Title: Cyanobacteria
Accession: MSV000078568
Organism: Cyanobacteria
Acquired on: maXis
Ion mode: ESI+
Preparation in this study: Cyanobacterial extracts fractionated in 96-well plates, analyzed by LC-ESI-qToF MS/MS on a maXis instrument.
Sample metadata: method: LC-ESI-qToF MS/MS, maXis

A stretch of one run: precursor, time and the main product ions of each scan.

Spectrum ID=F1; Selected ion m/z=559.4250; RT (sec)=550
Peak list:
559.432: 100.0
557.410: 5.7
543.311: 5.9
501.079: 6.6
489.135: 5.9
400.462: 7.5
381.700: 6.2
369.197: 7.4
361.293: 6.1
302.211: 20.0
301.209: 30.2
300.077: 5.9
251.189: 7.0
215.093: 7.2

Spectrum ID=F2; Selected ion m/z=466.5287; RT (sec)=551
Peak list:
466.534: 100.0
463.127: 1.4
448.737: 1.6
437.263: 1.7
430.298: 3.2
430.261: 1.4
430.100: 1.4
427.269: 1.4
425.140: 1.4
387.285: 1.5
346.092: 1.4
326.746: 1.7
318.253: 1.8
293.017: 1.6
262.919: 1.4
255.237: 1.4
243.293: 1.4
242.284: 1.4
226.958: 1.4
182.129: 1.4
147.956: 1.7
136.052: 1.4

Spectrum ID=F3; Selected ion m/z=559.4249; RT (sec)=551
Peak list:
559.431: 100.0
551.891: 4.1
495.840: 4.3
489.325: 4.2
444.883: 4.2
428.269: 4.4
424.901: 3.3
397.818: 5.0
357.143: 4.2
354.899: 3.7
319.070: 4.8
304.226: 3.9
301.205: 8.4
288.920: 5.1
266.176: 4.0
247.077: 6.0
226.952: 3.8
219.020: 4.1
215.102: 4.3

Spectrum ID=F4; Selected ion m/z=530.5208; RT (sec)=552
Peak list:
518.233: 12.9
516.245: 59.4
515.305: 10.9
515.243: 100.0
505.271: 23.6
505.006: 14.1
501.226: 23.3
500.217: 47.1
499.217: 11.1
490.239: 10.6
488.249: 12.0
487.242: 19.6
486.201: 14.8
486.107: 15.5
482.039: 10.6
477.231: 11.3
474.227: 10.4
471.252: 13.9
462.249: 14.3
461.201: 10.6
457.235: 10.6
321.139: 11.5

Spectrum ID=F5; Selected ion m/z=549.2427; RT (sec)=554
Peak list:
549.250: 100.0
547.378: 4.9
547.223: 4.8
539.574: 5.0
531.265: 5.7
521.247: 5.1
504.237: 4.5
503.238: 16.7
487.301: 4.5
485.238: 4.4
477.269: 7.9
476.220: 21.8
470.865: 4.4
463.191: 5.8
462.204: 7.1
461.197: 6.3
448.226: 4.5
421.232: 6.6
407.206: 4.4
352.251: 4.4
251.126: 5.4
235.134: 5.6

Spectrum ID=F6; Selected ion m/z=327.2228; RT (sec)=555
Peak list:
327.227: 100.0
325.330: 12.6
325.163: 4.7
324.325: 4.3
296.190: 2.6
294.281: 4.6
289.173: 2.7
286.309: 2.7
286.245: 3.8
284.289: 2.8
283.266: 3.1
247.239: 3.8
228.225: 2.5
226.161: 2.6
193.192: 2.3
191.181: 2.6
185.153: 2.6
139.115: 2.8
136.129: 2.5
133.998: 2.8
111.080: 2.8
89.122: 3.8

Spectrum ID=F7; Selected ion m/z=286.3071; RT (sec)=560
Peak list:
286.311: 100.0
284.295: 29.1
269.304: 3.7
269.159: 2.5
268.297: 5.5
266.262: 2.3
224.134: 2.1
221.940: 2.3
210.050: 2.4
174.102: 2.2

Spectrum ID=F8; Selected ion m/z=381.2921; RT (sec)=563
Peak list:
381.297: 100.0
379.285: 6.6
357.222: 4.0
339.987: 4.4
337.164: 6.2
298.252: 4.4
295.208: 4.2
294.712: 5.4
284.342: 4.2
255.857: 5.1
253.203: 4.6
239.234: 4.2
219.129: 4.5
189.169: 4.1
175.953: 4.6
170.990: 4.0
169.031: 4.7
125.134: 4.5
109.100: 7.3
106.916: 4.3
105.068: 4.6
96.922: 4.0

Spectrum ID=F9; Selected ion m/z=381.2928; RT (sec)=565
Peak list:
381.297: 100.0
365.344: 11.1
363.369: 3.9
340.262: 5.7
339.187: 6.1
315.227: 6.8
282.824: 4.7
269.087: 4.8
255.237: 4.6
247.242: 3.9
245.231: 4.5
243.942: 7.0
239.240: 5.9
207.172: 3.7
207.146: 4.4
170.109: 4.5
163.147: 4.4
161.134: 3.7
160.090: 4.1
158.963: 4.8
134.917: 4.7
109.103: 5.0

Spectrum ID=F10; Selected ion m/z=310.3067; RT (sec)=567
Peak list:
310.310: 100.0
294.287: 3.9
293.283: 15.5
275.270: 5.2
272.276: 3.7
271.261: 8.1
227.205: 3.9
223.212: 3.8
212.194: 8.2
198.184: 5.1
177.168: 3.6
170.152: 5.0
155.146: 4.1
153.133: 3.6
151.147: 4.3
149.136: 4.5
139.117: 4.4
137.132: 9.4
135.118: 8.7
125.130: 5.5
114.092: 3.9
111.115: 3.6

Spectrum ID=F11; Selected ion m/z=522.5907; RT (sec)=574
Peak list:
522.598: 100.0
520.632: 2.3
520.586: 1.6
520.554: 1.6
520.459: 2.1
520.359: 1.9
519.507: 1.6
507.401: 1.7
507.006: 1.6
480.358: 1.6
479.345: 1.3
443.278: 1.6
372.929: 1.8
320.872: 2.1
312.081: 1.6
304.150: 2.4
271.322: 1.1
270.318: 4.5
252.876: 1.4
184.891: 1.4
177.090: 2.0

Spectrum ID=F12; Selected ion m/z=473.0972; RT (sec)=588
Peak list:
473.102: 90.1
471.326: 5.3
471.103: 100.0
456.464: 3.0
409.849: 3.1
403.359: 2.8
397.166: 2.8
395.157: 4.9
395.091: 3.6
360.294: 2.9
356.147: 3.3
331.298: 3.3
307.906: 3.6
288.032: 3.6
286.035: 6.7
256.759: 3.3
198.877: 2.9
193.081: 3.1
174.112: 2.7
173.118: 2.7
172.114: 31.0
116.054: 7.8

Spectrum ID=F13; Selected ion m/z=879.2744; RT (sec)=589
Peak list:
811.557: 12.1
808.442: 6.5
644.187: 6.5
522.595: 24.8
498.938: 7.3
475.108: 10.4
474.105: 21.5
473.104: 72.3
472.107: 33.9
471.206: 7.8
471.104: 100.0
430.917: 7.3
362.923: 12.4
288.028: 6.8
268.022: 11.6
256.093: 7.0
226.948: 11.6
174.107: 8.9
173.118: 11.0
172.117: 15.4
129.147: 7.3
116.049: 6.5

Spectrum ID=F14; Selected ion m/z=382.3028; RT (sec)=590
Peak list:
382.307: 100.0
380.286: 5.4
365.341: 5.5
313.177: 5.1
295.194: 5.5
239.240: 6.0
191.059: 6.6
175.955: 6.0
172.992: 5.5
147.113: 7.0
107.968: 6.1

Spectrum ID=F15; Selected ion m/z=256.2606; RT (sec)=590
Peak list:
256.263: 100.0
238.290: 3.7
238.255: 12.8
232.042: 3.5
222.928: 5.1
221.012: 3.4
215.891: 3.7
214.140: 3.7
210.881: 4.2
195.143: 3.8
188.984: 3.9
188.121: 3.0
173.129: 3.7
160.932: 4.5
158.984: 5.9
137.097: 3.8
133.101: 3.6
132.904: 4.3
127.146: 3.3

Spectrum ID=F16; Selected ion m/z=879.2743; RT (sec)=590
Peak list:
854.705: 7.3
817.943: 6.7
584.761: 6.5
577.860: 7.2
538.825: 6.3
523.593: 18.5
522.594: 22.3
516.397: 7.5
508.934: 6.2
478.906: 6.7
475.801: 6.7
475.101: 9.8
474.097: 6.3
473.100: 43.4
472.103: 18.1
471.100: 100.0
435.150: 6.2
383.312: 8.5
270.020: 7.6
172.111: 16.3
132.991: 7.3
116.058: 8.9

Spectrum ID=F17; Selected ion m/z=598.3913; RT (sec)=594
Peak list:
598.396: 100.0
596.394: 6.8
595.928: 7.8
581.108: 6.8
550.760: 6.1
536.195: 8.0
533.134: 6.4
507.197: 6.8
472.291: 6.3
430.899: 7.1
413.099: 7.8
356.830: 6.6
353.313: 6.4
336.243: 8.0
333.181: 9.6
268.304: 6.4
263.116: 6.6
254.277: 6.3
226.954: 12.4
200.114: 8.7
158.962: 6.6
131.072: 7.5

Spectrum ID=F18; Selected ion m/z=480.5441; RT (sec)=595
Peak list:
480.549: 100.0
478.305: 8.3
368.914: 7.8
363.066: 8.5
274.943: 9.1
254.278: 8.9
240.236: 9.6
128.955: 10.5

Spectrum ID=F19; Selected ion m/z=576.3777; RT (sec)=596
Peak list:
576.386: 100.0
574.474: 4.4
574.408: 10.0
573.910: 6.7
573.610: 4.8
573.412: 18.5
565.878: 4.7
565.416: 5.2
556.333: 4.9
540.851: 5.4
518.579: 5.3
466.526: 4.7
437.408: 4.7
426.368: 4.6
371.254: 4.3
358.766: 5.4
350.069: 4.4
320.273: 4.3
262.903: 5.1
243.154: 4.8
242.918: 4.3
207.105: 6.2

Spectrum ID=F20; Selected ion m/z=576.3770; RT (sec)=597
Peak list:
574.413: 100.0
574.030: 36.5
573.897: 26.1
573.410: 28.7
542.848: 30.4
541.356: 32.2
532.795: 36.5
481.266: 34.8
450.277: 32.2
442.872: 32.2
439.250: 34.8
432.986: 54.8
410.225: 34.8
333.181: 25.2
314.748: 57.4
292.237: 35.6
284.021: 41.7
235.127: 35.6
230.928: 30.4
226.948: 42.6
218.920: 33.0
210.119: 49.6

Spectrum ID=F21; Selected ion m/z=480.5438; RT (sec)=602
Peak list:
480.549: 100.0
477.330: 7.3
439.233: 5.5
437.258: 5.5
434.715: 5.6
382.299: 4.7
367.322: 15.0
366.803: 6.7
312.924: 8.0
296.331: 7.0
284.843: 7.0
265.015: 5.8
263.126: 10.0
256.265: 6.1
254.277: 5.5
200.976: 6.2
154.981: 6.9

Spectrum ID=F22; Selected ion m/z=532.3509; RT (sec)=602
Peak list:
532.358: 100.0
530.526: 44.1
521.863: 4.5
518.085: 4.6
494.334: 4.8
466.787: 5.8
439.175: 4.1
412.436: 6.1
406.247: 4.8
402.269: 4.4
395.234: 4.5
380.282: 5.0
364.310: 5.1
324.942: 4.1
311.943: 5.0
226.958: 7.6
210.125: 6.2
207.132: 4.7
178.114: 4.8
177.106: 6.7
175.038: 4.9
158.961: 4.6

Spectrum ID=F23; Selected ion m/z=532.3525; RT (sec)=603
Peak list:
532.357: 100.0
530.527: 32.0
530.373: 5.6
530.248: 2.2
529.371: 5.6
529.306: 2.1
521.870: 6.8
521.360: 2.7
489.303: 2.4
465.210: 5.1
397.227: 2.9
395.721: 2.4
368.318: 2.3
359.268: 2.0
276.156: 2.3
264.202: 2.3
254.141: 2.1
226.950: 2.8
221.134: 2.0
210.110: 2.1
188.103: 2.0
133.097: 2.2

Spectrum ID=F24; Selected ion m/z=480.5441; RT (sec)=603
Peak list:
478.484: 93.3
458.730: 88.9
457.264: 100.0
441.267: 84.4
403.823: 77.8
371.170: 82.2
368.315: 84.4
367.309: 68.9
257.263: 77.8
256.300: 80.0
243.092: 95.6
242.295: 97.8
211.020: 95.6
207.015: 88.9

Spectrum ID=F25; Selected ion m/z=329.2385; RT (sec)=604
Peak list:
329.242: 100.0
327.332: 3.0
327.248: 6.5
327.174: 2.9
327.123: 3.6
307.170: 3.0
300.150: 3.0
286.284: 12.2
285.932: 3.2
285.276: 9.1
272.871: 3.2
263.129: 3.2
254.147: 3.6
254.119: 4.2
237.878: 3.2
231.061: 3.2
221.104: 3.4
191.977: 3.1
181.989: 2.9
173.150: 3.5
162.908: 3.2
98.092: 3.0

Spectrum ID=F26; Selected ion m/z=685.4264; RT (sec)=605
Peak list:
685.433: 100.0
683.611: 7.8
676.479: 6.7
666.628: 6.9
647.433: 8.1
640.097: 7.0
637.873: 6.7
559.309: 7.4
532.867: 10.5
482.550: 9.2
473.416: 6.7
416.870: 7.4
413.346: 6.5
376.179: 6.7
359.215: 6.7
300.296: 7.2
286.306: 7.6
282.286: 7.2
278.277: 7.6
276.209: 12.3
268.203: 6.5
260.029: 7.4

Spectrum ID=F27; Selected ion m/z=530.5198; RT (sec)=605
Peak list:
530.525: 100.0
528.552: 5.7
528.456: 4.9
528.309: 5.0
521.862: 4.2
521.367: 4.3
465.210: 5.8
461.090: 4.8
402.289: 4.5
395.214: 5.3
367.313: 5.3
354.287: 4.3
326.936: 4.2
308.895: 4.5
298.181: 4.3
271.089: 5.0
268.862: 4.2
243.946: 4.8
210.119: 4.3
196.987: 5.2
158.964: 6.7
146.093: 5.3

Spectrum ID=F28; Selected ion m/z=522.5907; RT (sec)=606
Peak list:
522.596: 100.0
520.577: 2.6
520.491: 0.6
519.884: 0.7
517.398: 0.8
493.406: 0.8
431.265: 0.8
364.296: 1.0
320.861: 0.8
285.936: 0.8
281.180: 0.7
271.316: 1.6
270.314: 5.4
270.280: 0.9
245.219: 0.7
226.743: 1.0
221.128: 0.9
202.894: 0.8
184.886: 0.8
130.922: 0.9

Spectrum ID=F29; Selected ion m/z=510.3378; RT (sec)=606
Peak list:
508.577: 80.7
508.544: 100.0
508.382: 5.5
507.559: 5.0
500.857: 3.9
499.348: 3.9
465.568: 4.0
445.804: 4.2
442.869: 4.1
435.230: 4.6
426.324: 4.4
397.233: 5.5
330.249: 4.5
329.240: 10.9
318.800: 5.8
307.802: 3.9
306.897: 4.3
256.263: 10.0
254.148: 4.7
187.037: 5.0
149.097: 4.4
146.081: 5.0

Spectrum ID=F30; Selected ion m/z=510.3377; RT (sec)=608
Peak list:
510.344: 32.6
508.576: 99.3
508.544: 100.0
508.354: 5.6
499.866: 5.4
499.348: 5.0
492.569: 5.4
469.363: 5.0
410.495: 5.5
373.209: 6.0
339.243: 5.0
336.098: 5.6
334.804: 6.7
294.221: 5.2
243.231: 4.9
241.264: 5.0
226.949: 12.2
212.164: 5.8
172.117: 5.0
156.988: 5.3
151.079: 5.0
91.914: 5.8
